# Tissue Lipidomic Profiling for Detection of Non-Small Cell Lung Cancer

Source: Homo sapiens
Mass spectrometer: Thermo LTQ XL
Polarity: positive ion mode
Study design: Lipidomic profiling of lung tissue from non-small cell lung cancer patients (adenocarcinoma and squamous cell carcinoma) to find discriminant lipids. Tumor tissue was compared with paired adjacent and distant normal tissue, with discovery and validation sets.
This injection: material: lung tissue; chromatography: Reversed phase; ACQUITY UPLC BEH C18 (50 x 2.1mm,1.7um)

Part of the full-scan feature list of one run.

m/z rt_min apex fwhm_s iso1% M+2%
965.8071 14.51 2.8e6 8 94 31
860.7068 14.51 2.2e6 7 - -
277.2161 14.51 1.5e6 12 - -
742.5367 14.51 1.1e6 13 - -
760.6409 14.51 1.0e6 19 - -
884.7439 14.53 2.4e6 12 49 -
847.7527 14.53 2.1e6 6 - -
855.7416 14.53 1.9e6 12 46 -
881.7590 14.53 1.8e6 14 51 -
627.5350 14.53 1.6e6 27 54 -
886.7203 14.53 1.4e6 6 - -
690.6753 14.53 9.3e5 15 64 -
205.0860 14.53 8.3e5 16 - -
934.8044 14.53 7.9e5 9 - -
674.6367 14.55 8.2e6 21 43 -
658.6109 14.55 1.3e6 19 - -
938.7539 14.55 1.0e6 7 - -
711.7114 14.55 8.4e5 20 - -
916.7942 14.57 4.5e6 19 55 -
890.7789 14.57 4.3e6 13 48 -
857.7522 14.57 3.3e6 8 - -
711.6272 14.57 1.8e6 13 - -
690.6078 14.57 9.8e5 16 - -
893.7193 14.57 9.1e5 7 - -
834.5838 14.57 7.7e5 16 - -
858.7280 14.59 7.6e6 10 65 19
696.6861 14.59 2.6e6 9 56 -
871.7361 14.59 1.5e6 10 - -
533.5267 14.59 1.0e6 7 - -
896.7406 14.59 9.8e5 20 - -
645.5982 14.59 8.9e5 34 - -
862.7495 14.59 8.7e5 10 - -
686.6418 14.61 1.1e7 9 49 10
840.6812 14.61 9.3e6 7 43 -
670.6105 14.61 5.6e6 29 - -
914.7803 14.61 4.3e6 16 63 -
722.7133 14.61 3.9e6 8 53 -
682.6133 14.61 2.4e6 9 52 24
685.6120 14.61 1.9e6 13 46 -
702.6158 14.61 1.6e6 8 - -
297.2424 14.61 9.3e5 43 - -
536.5766 14.61 8.8e5 26 - -
692.5984 14.61 7.8e5 7 - -
1028.7902 14.62 3.1e6 15 - -
916.7388 14.62 1.5e6 12 72 -
919.7351 14.62 1.3e6 15 52 -
785.7336 14.62 1.3e6 9 50 -
167.0128 14.62 8.5e5 40 - -
699.5949 14.64 5.6e6 38 - -
956.7669 14.64 4.9e6 8 68 24
844.6788 14.64 2.1e6 8 59 -
897.7518 14.64 2.0e6 13 - -
722.6666 14.64 1.8e6 12 57 -
644.5948 14.64 1.6e6 27 - -
976.7725 14.64 1.5e6 7 59 -
940.7956 14.64 1.2e6 22 - -
666.5824 14.64 1.1e6 10 - -
1080.8186 14.64 9.0e5 17 - -
727.6218 14.64 8.1e5 12 - -
339.2893 14.66 5.2e6 12 24 -
888.7649 14.66 3.4e6 16 69 -
1014.7865 14.66 2.4e6 7 67 -
835.6660 14.66 2.3e6 24 63 -
551.5033 14.66 2.1e6 12 52 -
748.6814 14.66 1.8e6 7 - -
696.6507 14.66 1.5e6 8 - -
926.7560 14.66 1.5e6 10 - -
736.5267 14.66 1.3e6 8 - -
910.7507 14.66 1.2e6 13 55 -
707.6829 14.66 1.1e6 33 - -
701.6017 14.66 1.1e6 28 - -
809.6511 14.66 1.0e6 28 - -
913.6683 14.66 7.6e5 14 - -
892.7386 14.68 1.1e7 12 63 -
577.5190 14.68 7.7e6 9 40 -
982.7829 14.68 7.2e6 8 61 21
1030.8042 14.68 7.1e6 9 81 36
1004.7910 14.68 3.0e6 8 62 -
920.3113 14.68 2.0e6 15 78 77
897.6946 14.68 1.5e6 9 - -
603.5347 14.70 4.6e6 12 52 -
1056.8202 14.70 4.1e6 9 71 -
740.5222 14.70 2.7e6 8 46 -
768.5539 14.70 2.2e6 19 49 -
1054.2968 14.70 1.7e6 7 76 79
722.5079 14.70 1.2e6 61 56 -
694.7170 14.70 1.0e6 6 - -
668.5945 14.70 1.0e6 16 - -
900.7409 14.72 9.6e6 9 59 19
738.6603 14.72 2.2e6 9 62 -
361.2735 14.72 1.9e6 12 - -
766.5379 14.72 1.4e6 9 - -
1045.8149 14.72 1.2e6 9 53 -
927.7589 14.72 1.0e6 9 - -
757.6486 14.72 1.0e6 22 - -
942.7538 14.74 3.7e6 7 67 -
667.6785 14.74 2.4e6 7 - -
993.7685 14.74 1.9e6 5 - -
308.2947 14.74 1.2e6 39 - -
828.7039 14.74 9.3e5 35 - -
893.7981 14.74 8.7e5 40 - -
764.6755 14.76 6.7e6 8 53 15
866.7222 14.76 2.5e6 15 55 -
718.5377 14.76 1.8e6 9 39 -
704.6911 14.76 1.6e6 10 52 -
795.6473 14.76 1.0e6 6 43 -
769.6314 14.76 1.0e6 7 - -
744.5539 14.76 9.2e5 26 51 -
790.6914 14.78 7.6e6 12 57 16
871.7649 14.78 3.1e6 9 81 -
721.5780 14.78 8.3e5 26 - -
736.7286 14.82 6.0e6 8 52 14
858.6937 14.82 5.0e6 9 61 18
896.7091 14.82 3.2e6 7 63 -
1016.8028 14.82 2.8e6 15 70 -
800.7505 14.82 2.2e6 7 41 -
716.6311 14.82 2.0e6 7 55 -
799.7495 14.82 1.8e6 8 - -
1012.7689 14.82 8.9e5 10 - -
941.8077 14.84 9.9e6 7 74 23
967.8214 14.84 7.2e6 7 62 20
918.8078 14.84 1.7e6 20 - -
840.7096 14.84 1.0e6 9 - -
940.7715 14.86 8.4e6 7 - -
892.7927 14.86 1.8e6 43 - -
923.7086 14.86 1.7e6 7 46 -
422.3030 14.86 1.2e6 30 - -
968.7692 14.88 6.0e6 8 73 -
597.4874 14.88 2.3e6 13 41 -
918.7542 14.90 9.6e6 18 77 -
842.7235 14.90 8.4e6 20 - -
994.7839 14.90 2.6e6 13 70 -
966.7866 14.90 2.6e6 8 - -
740.7121 14.90 9.9e5 14 - -
431.3520 14.90 9.7e5 15 - -
939.6833 14.90 7.7e5 11 - -
406.3291 14.91 7.7e6 28 28 -
467.3156 14.91 3.5e6 7 29 -
781.6132 14.91 3.2e6 7 57 -
102.1282 14.91 3.1e6 65 - -
908.7422 14.91 3.1e6 7 58 -
441.3000 14.91 2.0e6 7 - -
395.3672 14.91 1.4e6 7 - -
146.1651 14.91 1.1e6 42 - -
259.2421 14.91 1.0e6 6 - -
217.1951 14.91 8.4e5 6 - -
169.0859 14.91 8.1e5 5 - -
901.6463 14.93 1.0e7 7 64 29
907.7277 14.93 3.6e6 7 - -
535.3781 14.93 3.5e6 7 37 -
603.4406 14.93 3.2e6 7 44 -
671.5027 14.93 2.9e6 6 53 -
713.5499 14.93 2.7e6 8 69 -
645.4878 14.93 2.6e6 7 40 -
399.2530 14.93 2.4e6 7 33 -
455.3154 14.93 2.4e6 6 - -
591.4411 14.93 2.1e6 6 - -
182.0574 14.93 1.9e6 5 - -
509.3627 14.93 1.8e6 7 - -
659.5026 14.93 1.7e6 7 56 -
577.4255 14.93 1.7e6 6 - -
237.1121 14.93 1.7e6 6 - -
523.3784 14.93 1.7e6 7 - -
722.5278 14.93 1.5e6 24 - -
331.1902 14.93 1.4e6 7 - -
154.0624 14.93 1.4e6 6 - -
373.2373 14.93 1.3e6 6 - -
727.5655 14.93 1.3e6 6 - -
739.5662 14.93 1.3e6 8 69 -
949.7821 14.93 1.3e6 6 - -
327.3044 14.93 1.3e6 5 - -
387.2527 14.93 1.2e6 5 - -
453.3251 14.93 1.0e6 59 - -
149.1325 14.93 9.9e5 9 - -
409.3832 14.93 9.5e5 5 - -
245.2263 14.93 9.5e5 11 - -
643.4719 14.93 9.4e5 6 - -
177.1638 14.93 8.5e5 6 - -
251.1276 14.93 8.3e5 5 - -
720.5531 14.93 8.3e5 38 - -
849.6785 14.93 7.9e5 6 - -
263.1277 14.93 7.8e5 5 - -
135.1168 14.93 7.7e5 13 - -
915.6832 14.95 6.0e6 7 53 23
1034.8148 14.95 5.7e6 8 78 36
681.6945 14.95 3.3e6 8 - -
873.6934 14.95 2.5e6 11 52 -
443.4037 14.95 1.9e6 9 - -
995.3310 14.95 1.6e6 7 97 55
994.3298 14.95 1.5e6 8 - -
889.6668 14.95 1.3e6 11 61 -
205.0859 14.95 1.1e6 9 - -
847.6761 14.95 1.0e6 9 - -
191.0702 14.95 9.9e5 16 - -
752.6753 14.95 9.0e5 20 - -
121.1254 14.95 8.3e5 14 - -
163.1481 14.95 8.2e5 7 - -
936.7980 14.97 3.3e6 9 57 -
935.7807 14.97 2.7e6 12 - -
999.8048 14.97 2.4e6 7 37 -
912.7634 14.97 2.2e6 8 57 -
886.7501 14.97 1.9e6 11 53 -
965.6984 14.97 1.3e6 5 - -
732.7226 14.97 1.2e6 13 - -
860.7400 14.97 1.0e6 14 - -
898.7614 14.97 8.3e5 33 - -
261.2424 14.97 8.0e5 83 - -
605.5504 14.99 5.8e6 38 47 13
1032.8203 14.99 3.1e6 8 74 -
579.5347 14.99 2.7e6 7 40 -
949.7258 14.99 2.6e6 6 66 -
724.7171 14.99 1.8e6 12 52 -
958.7835 14.99 1.6e6 6 91 -
1048.8161 14.99 1.3e6 3 - -
750.6965 14.99 1.2e6 11 - -
778.6912 14.99 1.0e6 21 63 -
724.5282 14.99 9.8e5 7 - -
1128.3152 14.99 9.8e5 8 103 109
104.9731 14.99 9.5e5 7 - -
573.4876 15.01 8.5e6 9 45 -
1058.8351 15.01 4.0e6 8 58 32
692.6908 15.01 1.5e6 9 - -
1021.8017 15.01 1.2e6 7 - -
764.5594 15.01 1.1e6 6 - -
714.6472 15.01 9.8e5 14 - -
1010.8143 15.03 4.6e6 8 57 -
694.6127 15.05 3.5e6 7 46 -
337.2736 15.05 2.4e6 21 - -
617.5136 15.05 2.0e6 13 50 -
902.7561 15.07 1.9e6 8 38 -
724.6807 15.07 1.5e6 9 50 -
102.3054 15.07 1.2e6 7 - -
804.7068 15.07 1.1e6 14 59 -
766.6916 15.09 6.3e6 9 62 18
856.7410 15.09 2.1e6 11 67 -
713.6437 15.09 2.0e6 12 - -
1179.8750 15.09 9.9e5 7 111 -
1044.8334 15.09 8.8e5 13 - -
883.7603 15.09 8.7e5 16 - -
831.7276 15.09 8.6e5 12 - -
802.7635 15.11 2.3e6 11 54 -
102.3065 15.11 2.2e6 16 - -
740.6759 15.11 2.2e6 9 51 -
102.4180 15.11 1.4e6 15 - -
664.6954 15.11 1.0e6 7 - -
703.5744 15.11 9.1e5 28 - -
970.7847 15.13 7.0e6 14 78 -
1018.8192 15.13 6.8e6 8 68 25
996.8007 15.13 6.0e6 7 76 -
625.5191 15.13 5.7e6 13 44 -
776.7482 15.13 2.4e6 8 38 -
926.7279 15.13 1.9e6 20 - -
823.6778 15.13 1.4e6 6 64 -
694.7072 15.13 9.4e5 12 - -
758.7377 15.13 9.2e5 5 - -
758.5689 15.13 8.6e5 55 - -
969.8369 15.15 5.1e6 8 80 37
1022.8160 15.15 1.7e6 12 - -
738.7328 15.15 1.2e6 9 43 -
968.8040 15.17 7.4e6 7 27 -
849.6943 15.17 3.5e6 8 60 -
995.8534 15.17 2.4e6 7 83 29
706.7072 15.17 1.6e6 8 50 -
1150.8840 15.17 1.5e6 6 88 -
866.6686 15.17 1.2e6 7 - -
919.8119 15.17 1.1e6 39 - -
1047.8821 15.17 9.9e5 9 86 -
1073.8974 15.17 9.6e5 12 92 -
1021.8686 15.17 8.6e5 8 98 -
547.4722 15.17 8.5e5 16 - -
688.6024 15.17 8.4e5 9 - -
865.6625 15.19 1.2e6 8 - -
634.5400 15.19 1.2e6 50 - -
1133.8576 15.19 8.4e5 6 98 -
879.7437 15.21 2.3e6 6 - -
942.7888 15.21 1.3e6 6 88 -
994.8207 15.21 1.1e6 8 - -
1000.8171 15.23 1.1e7 15 64 -
917.6988 15.23 1.0e7 8 66 -
937.7962 15.23 1.0e7 11 - -
938.8160 15.23 9.8e6 15 - -
911.7843 15.23 7.7e6 14 - -
910.7857 15.23 6.8e6 11 - -
891.6831 15.23 4.9e6 14 65 -
754.6919 15.23 1.4e6 19 - -
824.7668 15.23 1.4e6 6 - -
908.7701 15.23 1.3e6 28 - -
1068.3471 15.23 1.3e6 8 102 77
224.1893 15.23 8.5e5 11 - -
1049.8350 15.23 8.4e5 8 - -
100.1903 15.23 8.3e5 5 - -
897.6808 15.23 7.9e5 8 - -
875.7090 15.25 8.7e6 15 66 -
912.7991 15.25 5.7e6 15 - -
941.6988 15.25 1.8e6 18 89 -
934.7844 15.25 1.4e6 23 - -
701.6304 15.25 1.2e6 16 - -
105.1967 15.25 1.2e6 7 - -
888.7646 15.27 1.3e6 8 55 -
914.7773 15.27 1.3e6 7 62 -
972.8001 15.29 1.0e7 12 70 71
1134.8924 15.29 2.3e6 8 82 39
804.7800 15.29 1.8e6 9 71 -
951.7409 15.29 1.7e6 16 70 -
961.7977 15.29 1.7e6 20 - -
105.1971 15.29 1.4e6 6 - -
105.3086 15.29 9.2e5 9 - -
967.7148 15.29 9.0e5 13 71 -
1012.8299 15.31 7.6e6 6 60 27
520.5088 15.31 5.9e6 9 35 -
998.8112 15.31 3.7e6 20 74 -
780.7070 15.31 3.1e6 15 49 -
925.7255 15.31 2.9e6 18 - -
700.6269 15.31 2.3e6 20 - -
962.8108 15.31 1.6e6 21 - -
778.7629 15.31 1.3e6 8 - -
988.8255 15.31 1.1e6 16 - -
1060.8509 15.31 8.5e5 5 - -
627.5345 15.33 6.4e6 12 43 10
714.6179 15.33 4.6e6 9 57 -
832.7392 15.33 3.0e6 12 59 -
806.7226 15.33 3.0e6 15 60 -
1181.8907 15.33 1.7e6 8 74 -
708.7236 15.33 1.2e6 7 45 -
546.5248 15.33 9.4e5 5 - -
343.2955 15.33 8.9e5 48 - -
858.7542 15.35 1.0e7 9 67 -
884.7698 15.35 9.9e6 9 63 -
445.3675 15.35 2.5e6 33 29 -
1050.8400 15.35 1.7e6 12 75 -
102.5295 15.35 1.6e6 14 - -
989.8296 15.35 1.1e6 19 - -
102.6408 15.35 1.1e6 14 - -
1024.8263 15.36 3.0e6 13 73 -
752.7482 15.36 1.4e6 8 39 -
748.5426 15.36 1.3e6 33 - -
1046.8489 15.36 8.0e5 9 - -
964.8304 15.38 4.9e6 8 59 -
1026.8336 15.38 4.6e6 7 65 -
1122.8898 15.38 1.3e6 7 75 -
990.8452 15.38 1.2e6 9 94 -
969.7290 15.38 1.1e6 8 - -
105.4207 15.38 7.7e5 17 - -
927.7405 15.40 1.0e7 7 71 24
943.7144 15.40 5.1e6 7 63 30
102.5305 15.40 4.4e6 7 - -
963.8128 15.40 3.7e6 10 - -
102.6420 15.40 3.0e6 7 - -
721.5065 15.40 2.9e6 62 - -
443.4208 15.40 2.4e6 25 29 -
936.8000 15.40 2.2e6 10 - -
664.6028 15.40 1.2e6 5 - -
768.7070 15.42 4.0e6 13 55 -
799.6785 15.42 1.3e6 5 - -
381.0793 15.42 1.3e6 13 - -
736.5432 15.42 8.8e5 20 - -
867.6823 15.44 5.3e6 7 57 -
825.6944 15.44 3.5e6 8 55 -
1049.8987 15.44 2.8e6 10 88 42
1152.8974 15.44 2.0e6 9 64 -
722.6443 15.44 8.2e5 5 - -
1075.9141 15.46 4.4e6 7 62 -
889.8054 15.46 3.0e6 7 - -
549.4877 15.46 1.8e6 10 43 -
1023.8843 15.46 1.5e6 14 - -
547.4719 15.46 1.3e6 9 - -
1142.3673 15.46 1.2e6 6 85 89
369.4285 15.46 1.2e6 102 - -
523.4725 15.46 8.3e5 9 - -
996.8338 15.48 1.2e6 6 - -
334.2951 15.48 8.1e5 35 - -
976.8191 15.50 1.1e7 16 62 25
575.5032 15.50 8.3e6 9 39 -
1002.8325 15.50 7.4e6 13 64 -
855.7431 15.50 4.7e6 9 80 28
100.0868 15.50 4.7e6 8 - -
371.3578 15.50 2.2e6 7 - -
218.1894 15.50 2.2e6 9 - -
218.4403 15.50 1.4e6 8 - -
224.6931 15.50 1.3e6 9 - -
100.1981 15.50 9.8e5 5 - -
224.9441 15.50 8.6e5 7 - -
881.7593 15.52 2.8e6 8 58 -
673.5916 15.52 1.5e6 7 - -
100.4143 15.52 1.4e6 12 - -
100.0850 15.52 1.1e6 10 - -
1136.9063 15.54 3.2e6 8 71 -
966.8449 15.56 2.7e6 16 - -
1183.9061 15.56 8.7e5 7 - -
975.8138 15.58 4.4e6 30 - -
452.3216 15.58 4.1e6 165 - -
1110.8888 15.58 1.7e6 8 61 -
118.1229 15.58 7.8e5 37 - -
1052.8627 15.60 3.8e6 7 79 39
102.8656 15.60 1.5e6 8 - -
964.8217 15.60 1.3e6 12 - -
1048.9101 15.60 8.9e5 7 - -
929.8346 15.60 8.5e5 9 - -
834.7538 15.62 8.8e6 10 62 -
782.7222 15.62 3.4e6 12 63 -
